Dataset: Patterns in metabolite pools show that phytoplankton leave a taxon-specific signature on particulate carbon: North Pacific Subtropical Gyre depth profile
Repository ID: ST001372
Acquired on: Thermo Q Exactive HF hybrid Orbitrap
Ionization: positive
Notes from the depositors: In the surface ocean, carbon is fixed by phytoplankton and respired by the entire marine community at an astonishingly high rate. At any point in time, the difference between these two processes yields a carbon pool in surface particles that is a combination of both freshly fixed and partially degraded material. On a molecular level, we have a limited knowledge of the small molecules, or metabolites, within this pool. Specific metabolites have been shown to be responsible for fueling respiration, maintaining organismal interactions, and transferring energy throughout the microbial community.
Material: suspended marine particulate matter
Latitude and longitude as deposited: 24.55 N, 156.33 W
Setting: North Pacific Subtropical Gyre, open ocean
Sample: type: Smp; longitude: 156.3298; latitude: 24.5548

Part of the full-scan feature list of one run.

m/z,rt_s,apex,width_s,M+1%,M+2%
94.046,36,8.1e6,2,-,-
167.013,36,7.7e6,2,4,-
129.020,36,7.7e6,3,7,-
262.050,36,5.9e6,3,5,16
139.018,36,5.1e6,2,-,-
175.526,36,4.6e6,2,-,-
101.026,36,4.2e6,2,-,-
143.505,36,4.0e6,2,-,-
111.010,36,3.7e6,3,-,-
133.500,36,3.6e6,2,-,-
118.035,36,3.6e6,2,15,20
130.998,36,3.4e6,2,-,-
165.068,36,3.2e6,2,-,-
140.003,36,2.6e6,3,-,-
234.495,36,1.7e6,2,45,-
203.998,36,1.7e6,3,-,-
155.513,36,1.5e6,2,-,-
159.560,36,1.5e6,2,-,-
286.950,36,1.4e6,2,-,-
216.472,36,1.4e6,2,37,-
94.546,36,1.3e6,2,-,-
197.007,36,1.3e6,2,39,-
134.001,36,1.1e6,2,-,-
317.467,36,9.8e5,2,56,-
295.462,36,9.4e5,2,54,-
116.002,36,9.3e5,2,-,-
338.930,36,9.0e5,2,54,-
223.986,36,8.9e5,2,31,-
235.494,36,7.0e5,2,-,-
102.528,36,6.9e5,2,-,-
198.480,36,6.1e5,2,-,-
282.956,36,5.8e5,2,-,-
217.470,36,5.8e5,2,-,-
356.922,36,5.6e5,2,69,-
299.443,36,5.5e5,2,46,-
351.912,36,5.5e5,2,-,-
167.549,36,5.3e5,2,-,-
139.487,36,5.2e5,2,-,-
139.985,36,5.0e5,2,-,-
337.264,36,4.8e5,2,73,-
357.920,36,4.8e5,2,-,-
176.026,36,4.6e5,2,-,-
195.040,36,4.4e5,2,-,-
276.440,36,4.3e5,2,-,-
238.982,36,4.3e5,2,-,-
141.990,36,4.3e5,2,-,-
169.065,36,4.2e5,2,-,-
287.966,36,4.1e5,2,-,-
162.003,37,2.4e7,2,2,2
163.019,37,2.0e7,3,23,-
150.495,37,1.2e7,2,10,-
168.565,37,6.2e6,2,-,-
236.985,37,6.1e6,2,36,-
164.018,37,5.8e6,3,-,-
159.500,37,5.8e6,2,-,-
138.987,37,4.4e6,2,-,-
182.516,37,4.3e6,2,-,-
244.974,37,4.2e6,2,24,-
244.024,37,4.1e6,3,12,14
143.006,37,3.6e6,2,-,-
141.489,37,3.6e6,2,-,-
304.942,37,3.4e6,2,41,-
163.001,37,3.4e6,2,-,-
218.975,37,3.1e6,2,-,-
225.477,37,3.0e6,2,33,-
296.953,37,3.0e6,2,57,-
237.984,37,3.0e6,2,20,-
152.510,37,2.9e6,3,10,-
224.460,37,2.8e6,2,22,-
222.987,37,2.5e6,2,34,-
147.992,37,2.5e6,2,-,-
169.991,37,2.3e6,2,-,-
162.503,37,2.2e6,2,19,-
221.008,37,2.0e6,3,12,16
90.527,37,2.0e6,2,-,-
230.976,37,1.9e6,2,19,-
285.445,37,1.8e6,2,45,-
312.931,37,1.8e6,2,32,-
188.062,37,1.8e6,2,15,-
305.941,37,1.7e6,2,42,-
293.434,37,1.7e6,2,37,-
290.945,37,1.7e6,2,40,-
242.484,37,1.7e6,2,32,-
294.464,37,1.7e6,2,44,-
158.483,37,1.6e6,2,-,-
297.952,37,1.6e6,2,59,-
127.479,37,1.5e6,2,-,-
221.971,37,1.4e6,2,-,-
129.981,37,1.4e6,2,-,-
245.972,37,1.4e6,2,-,-
302.453,37,1.3e6,2,52,-
151.493,37,1.3e6,2,-,-
305.959,37,1.2e6,3,-,-
436.915,37,1.1e6,2,31,32
176.554,37,1.1e6,2,-,-
325.456,37,1.1e6,2,33,-
226.476,37,1.0e6,2,35,-
292.418,37,1.0e6,1,-,-
195.959,37,9.8e5,2,-,-
306.957,37,9.4e5,2,47,-
172.006,37,9.0e5,2,-,-
311.458,37,8.9e5,2,42,-
242.978,37,8.9e5,3,-,-
210.463,37,8.7e5,2,-,-
134.499,37,8.7e5,2,-,-
364.911,37,8.5e5,1,52,-
332.604,37,8.4e5,2,93,-
284.429,37,8.3e5,2,-,-
225.459,37,8.3e5,2,-,-
146.975,37,8.2e5,2,-,-
219.468,37,8.2e5,2,-,-
131.498,37,8.0e5,3,-,-
291.961,37,7.9e5,2,-,-
162.504,37,7.9e5,2,-,-
408.920,37,7.8e5,3,-,-
211.479,37,7.8e5,2,32,-
278.028,37,7.7e5,2,-,-
491.864,37,7.6e5,2,98,-
260.002,37,7.6e5,2,-,-
431.936,37,7.5e5,3,42,50
250.473,37,7.5e5,2,-,-
169.564,37,7.5e5,2,-,-
385.925,37,7.3e5,2,69,-
385.424,37,7.2e5,2,-,-
313.929,37,7.2e5,2,-,-
232.449,37,7.2e5,1,-,-
252.962,37,7.2e5,1,-,-
155.514,37,7.1e5,2,-,-
331.938,37,7.1e5,2,78,-
294.433,37,6.8e5,2,-,-
291.943,37,6.8e5,2,-,-
484.374,37,6.8e5,2,60,-
372.899,37,6.8e5,1,-,-
350.913,37,6.8e5,2,45,-
243.483,37,6.8e5,2,-,-
365.909,37,6.7e5,1,-,-
102.536,37,6.7e5,2,-,-
373.916,37,6.4e5,2,50,-
491.364,37,6.2e5,2,-,-
318.465,37,6.2e5,3,-,-
281.939,37,6.2e5,2,-,-
234.464,37,6.1e5,2,-,-
183.515,37,6.1e5,2,-,-
177.016,37,6.0e5,2,-,-
202.474,37,6.0e5,2,-,-
377.435,37,6.0e5,2,73,-
298.934,37,6.0e5,2,-,-
111.533,37,5.9e5,3,-,-
213.969,37,5.9e5,2,-,-
307.432,37,5.9e5,2,-,-
231.975,37,5.8e5,2,-,-
268.452,37,5.7e5,2,-,-
149.478,37,5.6e5,2,-,-
301.423,37,5.5e5,2,-,-
426.895,37,5.5e5,2,-,-
447.914,37,5.5e5,2,-,-
198.005,37,5.5e5,3,-,-
263.050,37,5.4e5,2,-,-
446.391,37,5.4e5,1,-,-
314.977,37,5.4e5,2,-,-
413.899,37,5.4e5,3,-,-
366.926,37,5.3e5,2,-,-
285.427,37,5.3e5,2,-,-
303.451,37,5.3e5,2,-,-
121.993,37,5.2e5,2,-,-
424.898,37,5.1e5,2,-,-
292.462,37,5.1e5,2,-,-
472.866,37,5.0e5,2,67,-
290.981,37,4.9e5,3,-,-
218.452,37,4.9e5,2,-,-
503.871,37,4.8e5,1,-,-
240.042,37,4.8e5,2,-,-
324.932,37,4.7e5,2,-,-
212.952,37,4.7e5,2,-,-
374.915,37,4.7e5,2,-,-
333.445,37,4.7e5,1,-,-
326.454,37,4.6e5,2,-,-
209.447,37,4.6e5,2,-,-
271.448,37,4.6e5,2,-,-
148.028,37,4.6e5,3,-,-
263.934,37,4.6e5,2,-,-
367.400,37,4.5e5,2,-,-
118.473,37,4.5e5,1,-,-
257.498,37,4.4e5,2,-,-
312.457,37,4.4e5,2,-,-
483.876,37,4.4e5,2,-,-
238.965,37,4.2e5,2,-,-
485.374,37,4.2e5,2,-,-
424.879,37,4.2e5,2,71,-
102.971,37,4.1e5,2,-,-
417.889,37,4.1e5,2,-,-
291.929,37,4.1e5,2,-,-
212.478,37,4.1e5,2,-,-
304.468,37,4.1e5,2,-,-
309.940,37,4.1e5,2,-,-
480.855,37,4.0e5,2,-,-
167.489,37,4.0e5,2,-,-
171.008,37,5.7e6,2,-,-
233.466,37,2.3e6,2,24,-
160.516,37,1.5e6,3,-,-
